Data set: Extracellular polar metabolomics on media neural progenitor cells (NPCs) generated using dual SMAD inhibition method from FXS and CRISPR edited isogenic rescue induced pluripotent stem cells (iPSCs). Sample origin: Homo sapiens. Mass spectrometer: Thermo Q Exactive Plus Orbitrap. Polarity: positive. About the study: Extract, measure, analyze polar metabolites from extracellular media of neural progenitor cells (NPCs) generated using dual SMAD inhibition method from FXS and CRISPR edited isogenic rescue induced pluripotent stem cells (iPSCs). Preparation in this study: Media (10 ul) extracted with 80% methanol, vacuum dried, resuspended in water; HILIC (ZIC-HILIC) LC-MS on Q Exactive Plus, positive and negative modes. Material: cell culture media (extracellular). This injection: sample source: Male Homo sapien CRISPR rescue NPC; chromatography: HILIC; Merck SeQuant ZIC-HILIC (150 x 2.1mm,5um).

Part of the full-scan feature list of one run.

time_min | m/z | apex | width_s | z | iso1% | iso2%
13.56 | 122.060 | 4.8e4 | 33 | - | - | -
13.56 | 140.021 | 3.8e4 | 26 | - | - | -
13.56 | 250.176 | 3.6e4 | 10 | - | - | -
13.58 | 147.084 | 5.0e4 | 16 | - | - | -
13.58 | 370.982 | 3.7e4 | 23 | - | - | -
13.61 | 177.095 | 4.0e4 | 19 | - | - | -
13.61 | 240.142 | 3.6e4 | 10 | - | - | -
13.66 | 147.068 | 5.8e4 | 67 | - | - | -
13.66 | 259.950 | 4.4e4 | 22 | - | - | -
13.66 | 237.163 | 4.0e4 | 7 | - | - | -
13.68 | 250.093 | 6.2e4 | 58 | - | - | -
13.68 | 197.128 | 4.7e4 | 36 | - | - | -
13.68 | 120.972 | 3.5e4 | 19 | - | - | -
13.68 | 205.097 | 3.2e4 | 12 | - | - | -
13.68 | 338.908 | 3.0e4 | 13 | - | - | -
13.70 | 128.954 | 1.4e5 | 103 | - | - | -
13.70 | 177.102 | 7.3e4 | 103 | - | - | -
13.70 | 277.061 | 7.0e4 | 84 | - | - | -
13.70 | 210.112 | 5.3e4 | 23 | - | - | -
13.70 | 216.087 | 4.4e4 | 13 | - | - | -
13.70 | 133.101 | 4.0e4 | 38 | - | - | -
13.70 | 192.113 | 3.4e4 | 14 | - | - | -
13.73 | 168.138 | 4.9e4 | 14 | - | - | -
13.73 | 208.165 | 3.9e4 | 17 | - | - | -
13.73 | 164.128 | 3.2e4 | 10 | - | - | -
13.73 | 223.108 | 3.0e4 | 7 | - | - | -
13.73 | 279.101 | 2.9e4 | 12 | - | - | -
13.75 | 168.102 | 5.2e4 | 58 | - | - | -
13.75 | 148.087 | 3.3e4 | 14 | - | - | -
13.75 | 118.092 | 2.8e4 | 12 | - | - | -
13.78 | 112.040 | 4.5e4 | 23 | - | - | -
13.78 | 148.144 | 3.3e4 | 14 | - | - | -
13.80 | 105.106 | 8.1e4 | 42 | - | - | -
13.80 | 197.008 | 7.3e4 | 174 | - | - | -
13.80 | 123.060 | 5.8e4 | 23 | - | - | -
13.80 | 122.086 | 4.4e4 | 80 | - | - | -
13.80 | 154.072 | 3.7e4 | 35 | - | - | -
13.80 | 177.095 | 3.2e4 | 7 | - | - | -
13.80 | 84.012 | 3.2e4 | 16 | - | - | -
13.80 | 200.139 | 2.9e4 | 13 | - | - | -
13.83 | 268.118 | 5.2e4 | 26 | - | - | -
13.85 | 213.094 | 3.3e4 | 13 | - | - | -
13.87 | 206.025 | 1.4e5 | 9 | - | - | -
13.87 | 133.079 | 4.2e4 | 17 | - | - | -
13.90 | 126.103 | 2.9e5 | 25 | - | - | -
13.90 | 91.055 | 9.9e4 | 54 | - | - | -
13.90 | 157.028 | 4.1e4 | 56 | - | - | -
13.92 | 124.112 | 4.2e4 | 30 | - | - | -
13.92 | 150.027 | 3.5e4 | 14 | - | - | -
13.92 | 210.133 | 3.3e4 | 9 | - | - | -
13.95 | 181.031 | 9.9e4 | 111 | - | - | -
13.95 | 192.113 | 3.2e4 | 14 | - | - | -
13.97 | 188.139 | 5.4e4 | 42 | - | - | -
13.97 | 268.092 | 4.3e4 | 17 | - | - | -
13.97 | 365.207 | 3.7e4 | 17 | - | - | -
13.99 | 85.029 | 5.2e4 | 41 | - | - | -
13.99 | 95.086 | 5.1e4 | 61 | - | - | -
13.99 | 137.107 | 4.7e4 | 32 | - | - | -
13.99 | 338.908 | 4.4e4 | 13 | - | - | -
13.99 | 120.972 | 2.9e4 | 6 | - | - | -
14.02 | 268.118 | 5.0e4 | 12 | - | - | -
14.02 | 128.107 | 4.7e4 | 30 | - | - | -
14.02 | 142.134 | 3.5e4 | 17 | - | - | -
14.04 | 360.149 | 6.7e4 | 97 | - | - | -
14.04 | 168.138 | 5.6e4 | 33 | - | - | -
14.04 | 197.128 | 4.8e4 | 135 | - | - | -
14.04 | 163.144 | 3.9e4 | 35 | - | - | -
14.04 | 147.084 | 3.9e4 | 26 | - | - | -
14.04 | 126.128 | 3.5e4 | 10 | - | - | -
14.04 | 184.097 | 3.5e4 | 13 | - | - | -
14.07 | 155.982 | 6.7e4 | 158 | - | - | -
14.07 | 174.112 | 3.5e4 | 19 | - | - | -
14.09 | 259.950 | 4.2e4 | 17 | - | - | -
14.09 | 109.101 | 4.0e4 | 32 | - | - | -
14.09 | 178.086 | 4.0e4 | 39 | - | - | -
14.09 | 165.070 | 3.5e4 | 20 | - | - | -
14.09 | 316.190 | 3.4e4 | 12 | - | - | -
14.09 | 175.086 | 3.4e4 | 16 | - | - | -
14.11 | 191.081 | 4.8e4 | 191 | - | - | -
14.11 | 115.050 | 4.5e4 | 48 | - | - | -
14.14 | 156.065 | 3.2e4 | 17 | - | - | -
14.16 | 142.052 | 5.0e4 | 41 | - | - | -
14.16 | 255.155 | 4.9e4 | 67 | - | - | -
14.16 | 205.086 | 3.5e4 | 12 | - | - | -
14.19 | 126.103 | 2.7e5 | 13 | - | - | -
14.19 | 116.118 | 3.5e4 | 6 | - | - | -
14.19 | 154.050 | 3.1e4 | 10 | - | - | -
14.21 | 158.117 | 4.9e4 | 98 | - | - | -
14.21 | 231.181 | 3.6e4 | 25 | - | - | -
14.21 | 188.139 | 3.6e4 | 20 | - | - | -
14.23 | 141.051 | 3.9e5 | 244 | - | - | -
14.23 | 275.091 | 3.8e4 | 20 | - | - | -
14.23 | 210.133 | 3.4e4 | 13 | - | - | -
14.23 | 208.133 | 3.4e4 | 19 | - | - | -
14.23 | 89.055 | 3.1e4 | 10 | - | - | -
14.23 | 225.123 | 3.0e4 | 16 | - | - | -
14.26 | 119.086 | 1.0e5 | 19 | - | - | -
14.26 | 121.076 | 3.9e4 | 39 | - | - | -
14.28 | 154.123 | 2.8e4 | 17 | - | - | -
14.33 | 87.044 | 4.4e4 | 13 | - | - | -
14.33 | 103.123 | 4.3e4 | 27 | - | - | -
14.33 | 124.112 | 4.1e4 | 35 | - | - | -
14.33 | 279.101 | 4.0e4 | 6 | - | - | -
14.33 | 216.087 | 3.6e4 | 14 | - | - | -
14.33 | 248.077 | 3.5e4 | 30 | - | - | -
14.36 | 74.099 | 7.6e4 | 19 | - | - | -
14.38 | 122.077 | 4.0e4 | 49 | - | - | -
14.40 | 313.175 | 4.1e4 | 80 | - | - | -
14.43 | 137.984 | 6.2e4 | 149 | - | - | -
14.43 | 177.095 | 3.6e4 | 17 | - | - | -
14.43 | 97.084 | 3.5e4 | 13 | - | - | -
14.43 | 140.021 | 3.2e4 | 26 | - | - | -
14.43 | 147.084 | 3.0e4 | 10 | - | - | -
14.45 | 251.160 | 8.0e4 | 182 | - | - | -
14.45 | 89.055 | 3.8e4 | 9 | - | - | -
14.48 | 237.163 | 5.1e4 | 45 | - | - | -
14.48 | 268.092 | 5.1e4 | 7 | - | - | -
14.48 | 144.043 | 3.5e4 | 10 | - | - | -
14.50 | 175.090 | 2.9e4 | 13 | - | - | -
14.50 | 164.107 | 2.9e4 | 10 | - | - | -
14.52 | 239.160 | 4.6e4 | 6 | - | - | -
14.52 | 178.086 | 4.1e4 | 33 | - | - | -
14.52 | 195.134 | 3.7e4 | 33 | - | - | -
14.52 | 165.070 | 3.6e4 | 13 | - | - | -
14.55 | 184.097 | 4.2e4 | 20 | - | - | -
14.55 | 175.108 | 3.7e4 | 30 | - | - | -
14.57 | 96.958 | 4.2e4 | 100 | - | - | -
14.60 | 210.112 | 5.1e4 | 61 | - | - | -
14.60 | 240.142 | 3.7e4 | 13 | - | - | -
14.60 | 208.165 | 3.1e4 | 12 | - | - | -
14.62 | 140.997 | 4.2e4 | 14 | - | - | -
14.62 | 100.040 | 4.0e4 | 14 | - | - | -
14.64 | 105.106 | 7.0e4 | 17 | - | - | -
14.64 | 123.060 | 5.9e4 | 55 | - | - | -
14.64 | 128.107 | 4.6e4 | 26 | - | - | -
14.64 | 279.101 | 4.5e4 | 55 | - | - | -
14.64 | 136.067 | 4.0e4 | 12 | - | - | -
14.64 | 101.116 | 3.8e4 | 55 | - | - | -
14.64 | 116.118 | 3.8e4 | 29 | - | - | -
14.67 | 268.118 | 5.5e4 | 41 | - | - | -
14.67 | 167.093 | 3.2e4 | 25 | - | - | -
14.69 | 162.112 | 3.3e5 | 6 | - | - | -
14.69 | 156.042 | 3.2e5 | 6 | - | - | -
14.69 | 250.051 | 1.7e5 | 9 | - | - | -
14.69 | 250.093 | 1.2e5 | 10 | - | - | -
14.69 | 118.091 | 7.5e4 | 68 | - | - | -
14.69 | 122.060 | 5.4e4 | 41 | - | - | -
14.69 | 75.094 | 5.1e4 | 159 | - | - | -
14.69 | 133.079 | 4.4e4 | 61 | - | - | -
14.69 | 162.102 | 4.2e4 | 19 | - | - | -
14.69 | 248.113 | 4.2e4 | 26 | - | - | -
14.69 | 150.027 | 3.8e4 | 25 | - | - | -
14.69 | 215.157 | 3.8e4 | 22 | - | - | -
14.72 | 194.093 | 4.6e4 | 9 | - | - | -
14.74 | 150.112 | 5.6e4 | 98 | - | - | -
14.74 | 148.108 | 5.4e4 | 149 | - | - | -
14.74 | 127.050 | 5.2e4 | 55 | - | - | -
14.74 | 216.087 | 3.8e4 | 14 | - | - | -
14.77 | 147.068 | 5.6e4 | 30 | - | - | -
14.77 | 180.138 | 4.6e4 | 81 | - | - | -
14.77 | 109.101 | 4.4e4 | 38 | - | - | -
14.77 | 312.944 | 3.9e4 | 10 | - | - | -
14.77 | 195.088 | 3.3e4 | 10 | - | - | -
14.79 | 148.087 | 4.1e4 | 45 | - | - | -
14.81 | 146.137 | 7.0e4 | 13 | - | - | -
14.81 | 152.107 | 5.4e4 | 14 | - | - | -
14.81 | 239.160 | 5.1e4 | 7 | - | - | -
14.81 | 172.169 | 4.1e4 | 30 | - | - | -
14.81 | 373.945 | 3.3e4 | 20 | - | - | -
14.84 | 475.884 | 4.7e4 | 58 | - | - | -
14.84 | 149.060 | 2.9e4 | 13 | - | - | -
14.86 | 142.052 | 4.5e4 | 38 | - | - | -
14.86 | 168.102 | 4.5e4 | 41 | - | - | -
14.86 | 117.066 | 4.0e4 | 74 | - | - | -
14.86 | 234.185 | 3.5e4 | 10 | - | - | -
14.86 | 400.244 | 3.4e4 | 14 | - | - | -
14.89 | 383.217 | 5.7e4 | 161 | - | - | -
14.89 | 89.055 | 3.8e4 | 19 | - | - | -
14.89 | 352.921 | 3.7e4 | 22 | - | - | -
14.89 | 163.075 | 3.6e4 | 54 | - | - | -
14.91 | 115.050 | 4.6e4 | 45 | - | - | -
14.93 | 100.040 | 4.0e4 | 13 | - | - | -
14.96 | 124.112 | 4.8e4 | 88 | - | - | -
14.96 | 365.207 | 3.8e4 | 26 | - | - | -
14.96 | 134.060 | 3.3e4 | 12 | - | - | -
14.98 | 91.055 | 9.5e4 | 22 | - | - | -
14.98 | 71.069 | 4.9e4 | 111 | - | - | -
14.98 | 128.082 | 4.2e4 | 33 | - | - | -
14.98 | 193.122 | 4.1e4 | 27 | - | - | -
14.98 | 213.094 | 2.9e4 | 14 | - | - | -
15.03 | 121.076 | 4.0e4 | 26 | - | - | -
15.05 | 175.144 | 2.4e5 | 6 | - | - | -
15.05 | 471.912 | 5.6e4 | 14 | - | - | -
15.05 | 122.097 | 5.1e4 | 82 | - | - | -
15.05 | 170.117 | 3.8e4 | 62 | - | - | -
15.05 | 84.012 | 3.3e4 | 7 | - | - | -
15.08 | 150.077 | 1.6e5 | 113 | - | - | -
15.08 | 105.106 | 6.8e4 | 25 | - | - | -
15.08 | 174.149 | 4.2e4 | 7 | - | - | -
15.08 | 205.086 | 3.8e4 | 27 | - | - | -
